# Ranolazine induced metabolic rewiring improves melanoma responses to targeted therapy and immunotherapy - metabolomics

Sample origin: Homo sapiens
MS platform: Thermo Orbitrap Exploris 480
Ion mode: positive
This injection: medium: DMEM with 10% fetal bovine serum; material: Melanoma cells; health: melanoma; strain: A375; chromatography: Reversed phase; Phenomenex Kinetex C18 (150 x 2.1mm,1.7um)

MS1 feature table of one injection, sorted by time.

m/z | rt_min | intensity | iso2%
187.108 | 2.20 | 5.2e4 | -
704.559 | 2.20 | 4.3e4 | -
80.051 | 2.20 | 1.9e5 | -
138.995 | 2.20 | 7.1e4 | -
373.256 | 2.20 | 5.0e4 | -
183.988 | 2.21 | 8.8e4 | -
256.227 | 2.21 | 1.8e5 | -
112.520 | 2.21 | 6.5e4 | -
369.261 | 2.21 | 6.2e4 | -
349.295 | 2.21 | 4.3e4 | -
329.269 | 2.22 | 1.9e5 | -
528.272 | 2.22 | 1.8e5 | -
480.202 | 2.22 | 1.6e5 | -
212.201 | 2.22 | 7.9e4 | -
410.348 | 2.22 | 7.8e4 | -
415.763 | 2.22 | 5.3e4 | -
353.230 | 2.22 | 5.2e4 | -
209.190 | 2.22 | 4.9e4 | -
774.542 | 2.22 | 4.5e4 | -
197.154 | 2.22 | 4.3e4 | -
130.134 | 2.22 | 5.5e4 | -
90.008 | 2.23 | 2.3e5 | -
191.143 | 2.23 | 1.9e5 | -
367.332 | 2.23 | 7.5e4 | -
544.406 | 2.23 | 6.9e4 | -
500.379 | 2.23 | 6.7e4 | -
131.035 | 2.23 | 5.7e4 | -
452.358 | 2.23 | 5.6e4 | -
540.411 | 2.23 | 5.0e4 | -
141.959 | 2.23 | 5.8e5 | -
174.953 | 2.23 | 6.1e4 | -
235.133 | 2.23 | 5.8e4 | -
496.385 | 2.23 | 5.5e4 | -
772.078 | 2.24 | 7.2e4 | -
456.353 | 2.24 | 6.7e4 | -
234.132 | 2.24 | 5.3e4 | -
676.421 | 2.24 | 4.4e4 | -
241.216 | 2.24 | 4.1e4 | -
170.096 | 2.24 | 3.2e5 | -
307.188 | 2.24 | 2.1e5 | -
327.253 | 2.24 | 2.1e5 | -
788.046 | 2.24 | 1.0e5 | -
307.248 | 2.24 | 1.0e5 | -
209.154 | 2.24 | 9.8e4 | -
345.264 | 2.24 | 9.1e4 | -
285.206 | 2.24 | 8.9e4 | -
362.290 | 2.24 | 7.2e4 | -
329.230 | 2.24 | 7.0e4 | -
337.105 | 2.24 | 6.1e4 | -
812.551 | 2.24 | 5.5e4 | -
302.233 | 2.25 | 2.7e5 | -
526.293 | 2.25 | 1.6e5 | -
504.096 | 2.25 | 1.4e5 | -
227.201 | 2.25 | 1.3e5 | -
367.246 | 2.25 | 1.3e5 | -
371.327 | 2.25 | 1.1e5 | -
412.327 | 2.25 | 7.3e4 | -
324.274 | 2.25 | 6.8e4 | -
249.182 | 2.25 | 6.7e4 | -
283.227 | 2.25 | 4.8e4 | -
280.248 | 2.25 | 4.3e4 | -
299.258 | 2.25 | 2.3e5 | -
263.222 | 2.25 | 5.6e4 | -
114.091 | 2.25 | 5.3e4 | -
317.269 | 2.25 | 4.8e4 | -
90.008 | 2.26 | 2.3e5 | -
281.248 | 2.26 | 1.5e5 | -
227.124 | 2.26 | 8.6e4 | -
800.046 | 2.26 | 6.8e4 | -
136.022 | 2.26 | 4.8e4 | -
327.214 | 2.26 | 7.1e4 | -
81.046 | 2.26 | 6.6e4 | -
193.122 | 2.26 | 6.5e4 | -
230.211 | 2.26 | 6.4e4 | -
167.070 | 2.27 | 2.5e5 | -
279.159 | 2.27 | 7.2e4 | -
322.259 | 2.27 | 5.8e4 | -
176.093 | 2.27 | 4.3e4 | -
798.539 | 2.27 | 4.1e4 | -
182.009 | 2.27 | 2.6e5 | -
152.118 | 2.27 | 1.6e5 | -
149.082 | 2.27 | 1.5e5 | -
181.145 | 2.27 | 1.0e5 | -
152.082 | 2.27 | 9.0e4 | -
121.064 | 2.27 | 7.9e4 | -
142.134 | 2.27 | 7.4e4 | -
785.085 | 2.27 | 5.1e4 | -
123.079 | 2.28 | 3.7e5 | -
179.129 | 2.28 | 1.4e5 | -
192.124 | 2.28 | 1.0e5 | -
148.087 | 2.28 | 1.0e5 | -
120.056 | 2.28 | 9.5e4 | -
141.085 | 2.28 | 8.0e4 | -
174.090 | 2.28 | 7.6e4 | -
196.156 | 2.28 | 7.4e4 | -
788.547 | 2.28 | 6.7e4 | -
108.056 | 2.28 | 6.0e4 | -
68.049 | 2.28 | 5.8e4 | -
129.122 | 2.28 | 5.4e4 | -
208.156 | 2.28 | 4.9e4 | -
